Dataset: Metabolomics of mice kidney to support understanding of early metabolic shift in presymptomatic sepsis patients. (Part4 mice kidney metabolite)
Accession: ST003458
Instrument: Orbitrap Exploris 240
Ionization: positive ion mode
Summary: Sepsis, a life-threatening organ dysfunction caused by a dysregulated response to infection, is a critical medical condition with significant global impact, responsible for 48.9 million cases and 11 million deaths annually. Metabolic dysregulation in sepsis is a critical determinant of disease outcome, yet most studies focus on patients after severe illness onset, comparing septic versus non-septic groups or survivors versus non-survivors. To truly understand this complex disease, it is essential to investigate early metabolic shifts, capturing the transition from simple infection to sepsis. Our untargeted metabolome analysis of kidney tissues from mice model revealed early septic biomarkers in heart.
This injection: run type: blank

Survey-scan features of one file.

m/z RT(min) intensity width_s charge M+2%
97.101 14.32 7.6e4 70 - -
565.855 14.32 7.3e4 5 - -
103.075 14.32 6.9e4 8 - -
760.464 14.32 6.7e4 20 - -
609.881 14.32 5.8e4 3 - -
175.097 14.32 5.7e4 10 - -
136.062 14.32 5.6e4 7 - -
670.233 14.33 3.0e5 36 1 -
196.126 14.33 6.2e4 8 - -
142.086 14.34 6.1e4 9 - -
203.053 14.34 5.9e4 12 - -
555.354 14.34 4.9e4 4 - -
278.246 14.36 5.2e4 7 - -
281.173 14.36 4.7e4 9 - -
649.304 14.37 3.5e5 41 - -
744.454 14.37 6.6e4 8 - -
153.127 14.37 6.5e4 14 - -
556.442 14.37 6.3e4 9 - -
417.336 14.37 5.7e4 4 - -
610.185 14.37 5.4e4 6 - -
88.087 14.37 5.3e4 3 - -
431.778 14.37 5.0e4 7 - -
655.262 14.38 1.9e5 41 - -
285.298 14.38 9.7e4 28 - -
457.329 14.38 9.6e4 9 - -
551.346 14.38 6.5e4 5 - -
631.895 14.38 6.5e4 6 - -
135.080 14.38 5.9e4 7 - -
141.001 14.38 5.7e4 11 - -
563.466 14.38 5.6e4 8 - -
237.221 14.38 5.6e4 11 - -
352.160 14.39 5.7e4 9 - -
158.118 14.39 5.5e4 7 - -
73.969 14.39 5.2e4 5 - -
288.290 14.39 4.8e4 4 - -
439.379 14.40 7.1e4 11 - -
521.828 14.40 7.0e4 3 - -
67.054 14.40 5.0e4 5 - -
656.401 14.41 5.7e4 7 - -
632.277 14.42 3.0e5 38 1 -
363.251 14.42 7.7e4 4 - -
117.018 14.42 7.1e4 7 - -
225.185 14.42 6.4e4 3 - -
341.269 14.42 6.3e4 7 - -
684.297 14.42 5.8e4 7 - -
148.097 14.42 5.5e4 7 - -
407.186 14.43 8.1e4 10 - -
210.110 14.43 8.1e4 28 - -
653.407 14.43 6.5e4 15 - -
187.096 14.43 6.4e4 6 - -
113.096 14.43 6.1e4 20 - -
369.241 14.43 5.5e4 7 - -
244.191 14.44 8.0e4 45 - -
154.123 14.44 6.3e4 11 - -
691.351 14.44 6.3e4 20 - -
157.084 14.44 6.0e4 9 - -
229.143 14.46 1.0e5 8 - -
134.959 14.46 7.1e4 20 - -
211.095 14.46 6.8e4 6 - -
513.417 14.46 6.7e4 13 - -
144.102 14.46 6.4e4 5 - -
265.180 14.47 7.6e4 7 - -
467.301 14.47 7.0e4 7 - -
553.116 14.47 6.6e4 12 - -
177.956 14.47 5.8e4 4 - -
267.231 14.47 5.6e4 10 - -
356.279 14.48 1.8e5 7 - -
469.295 14.48 8.5e4 14 - -
371.226 14.48 8.3e4 15 - -
287.269 14.48 7.8e4 26 - -
300.290 14.48 6.9e4 20 - -
332.290 14.48 6.7e4 7 - -
85.101 14.48 6.0e4 22 - -
528.768 14.48 5.7e4 3 - -
220.008 14.48 5.4e4 6 - -
142.086 14.49 7.0e4 18 - -
285.206 14.49 6.7e4 9 - -
193.159 14.49 6.5e4 11 - -
207.174 14.49 6.3e4 22 - -
700.265 14.49 5.8e4 9 - -
489.315 14.49 5.6e4 4 - -
143.107 14.49 5.4e4 6 - -
215.070 14.50 8.1e4 50 - -
185.154 14.50 7.1e4 15 - -
278.246 14.50 6.0e4 7 - -
475.173 14.51 9.6e4 13 - -
202.144 14.51 5.8e4 5 - -
326.147 14.52 6.4e4 30 - -
716.437 14.52 6.1e4 11 - -
609.881 14.52 6.0e4 9 - -
218.211 14.53 6.7e4 10 - -
299.162 14.53 6.0e4 7 - -
70.065 14.54 7.8e4 194 - -
359.243 14.54 7.4e4 22 - -
221.154 14.54 6.3e4 8 - -
511.328 14.54 6.3e4 14 - -
623.389 14.54 6.2e4 7 - -
225.185 14.54 6.2e4 4 - -
106.086 14.54 5.7e4 3 - -
199.133 14.55 7.7e4 24 - -
288.290 14.55 6.6e4 14 - -
197.117 14.55 6.4e4 20 - -
267.268 14.55 6.3e4 12 - -
135.102 14.55 6.2e4 5 - -
369.240 14.55 5.9e4 7 - -
241.142 14.56 5.4e4 6 - -
229.143 14.56 5.4e4 7 - -
343.296 14.58 6.7e4 13 - -
131.118 14.58 5.4e4 13 - -
507.794 14.59 7.7e4 11 - -
452.395 14.59 7.5e4 21 - -
246.243 14.59 6.3e4 9 - -
309.241 14.59 6.0e4 12 - -
144.983 14.59 6.0e4 11 - -
533.341 14.59 5.9e4 4 - -
471.796 14.59 5.3e4 9 - -
119.085 14.59 5.0e4 5 - -
334.308 14.60 1.6e5 13 - -
394.352 14.60 7.3e4 13 - -
369.384 14.60 7.1e4 20 - -
211.094 14.60 6.2e4 3 - -
155.118 14.60 5.0e4 5 - -
183.174 14.61 7.2e4 45 - -
196.126 14.61 6.6e4 4 - -
80.948 14.61 6.3e4 9 - -
337.932 14.61 5.5e4 11 - -
190.988 14.61 4.9e4 7 - -
246.178 14.62 6.7e4 41 - -
366.373 14.62 6.5e4 6 - -
265.252 14.62 5.8e4 5 - -
328.012 14.62 5.1e4 6 - -
144.102 14.62 4.7e4 5 - -
237.185 14.63 6.9e4 49 - -
563.466 14.63 5.7e4 6 - -
448.350 14.64 7.4e4 15 - -
172.170 14.64 7.3e4 24 - -
350.327 14.64 6.8e4 8 - -
549.507 14.64 6.4e4 20 - -
187.096 14.64 5.7e4 8 - -
377.302 14.65 5.4e4 9 - -
481.891 14.65 4.5e4 4 - -
163.075 14.66 7.8e4 24 - -
135.117 14.66 7.2e4 46 - -
93.070 14.66 5.5e4 5 - -
174.962 14.67 6.4e4 4 - -
595.372 14.67 6.0e4 11 - -
158.118 14.67 5.8e4 16 - -
323.256 14.67 5.5e4 5 - -
184.133 14.69 6.1e4 9 - -
233.175 14.69 5.9e4 9 - -
608.385 14.70 5.9e4 7 - -
135.102 14.70 5.7e4 5 - -
88.022 14.71 7.1e4 66 - -
716.438 14.71 6.8e4 3 - -
615.455 14.71 6.5e4 8 - -
158.964 14.72 7.1e4 5 - -
185.154 14.72 6.9e4 15 - -
193.159 14.72 6.1e4 4 - -
111.055 14.72 4.6e4 9 - -
609.881 14.73 7.0e4 14 - -
513.824 14.73 6.1e4 7 - -
168.102 14.73 5.2e4 9 - -
587.869 14.74 8.2e4 26 - -
237.221 14.74 6.8e4 18 - -
599.380 14.74 6.3e4 5 - -
366.373 14.74 6.3e4 5 - -
153.127 14.74 5.4e4 9 - -
481.891 14.74 5.4e4 4 - -
88.087 14.74 5.3e4 7 - -
355.287 14.75 6.0e4 5 - -
143.107 14.75 5.5e4 9 - -
393.297 14.75 5.0e4 10 - -
175.036 14.76 7.2e4 5 - -
103.075 14.76 6.9e4 15 - -
452.395 14.76 6.8e4 6 - -
129.048 14.76 6.1e4 13 - -
521.773 14.76 6.1e4 7 - -
448.350 14.78 8.3e4 10 - -
154.123 14.78 7.8e4 13 - -
489.315 14.78 7.4e4 12 - -
472.781 14.78 5.9e4 9 - -
716.437 14.78 5.7e4 4 - -
134.996 14.78 5.1e4 8 - -
67.054 14.80 6.2e4 30 - -
152.107 14.80 5.5e4 8 - -
600.698 14.81 6.8e4 37 - -
230.890 14.81 6.8e4 3 - -
533.341 14.81 6.1e4 8 - -
394.352 14.81 6.1e4 12 - -
614.484 14.81 5.6e4 4 - -
830.570 14.81 5.5e4 6 - -
412.379 14.82 2.6e5 8 - -
207.159 14.82 6.4e4 9 - -
184.133 14.82 6.3e4 4 - -
241.142 14.82 6.2e4 8 - -
700.265 14.82 5.9e4 6 - -
241.068 14.82 5.6e4 9 - -
131.118 14.82 4.9e4 4 - -
315.134 14.83 9.8e4 25 - -
313.310 14.83 5.7e4 12 - -
143.107 14.84 6.3e4 4 - -
496.421 14.84 5.6e4 12 - -
350.327 14.85 6.6e4 9 - -
148.097 14.85 6.4e4 14 - -
103.075 14.85 6.1e4 3 - -
331.889 14.85 5.9e4 12 - -
269.174 14.85 5.7e4 7 - -
413.382 14.86 7.8e4 9 - -
207.174 14.86 6.3e4 5 - -
507.794 14.86 6.2e4 8 - -
229.143 14.86 6.2e4 12 - -
245.051 14.86 5.9e4 9 - -
175.096 14.86 5.6e4 4 - -
257.248 14.87 6.5e4 6 - -
470.812 14.87 6.2e4 3 - -
573.359 14.88 6.6e4 7 - -
285.206 14.88 5.2e4 11 - -
175.148 14.89 5.9e4 7 - -
206.988 14.89 4.9e4 4 - -
73.969 14.90 5.5e4 3 - -
305.245 14.92 8.3e4 6 - -
242.211 14.92 6.9e4 5 - -
215.164 14.92 5.7e4 3 - -
628.195 14.93 4.7e5 7 1 36
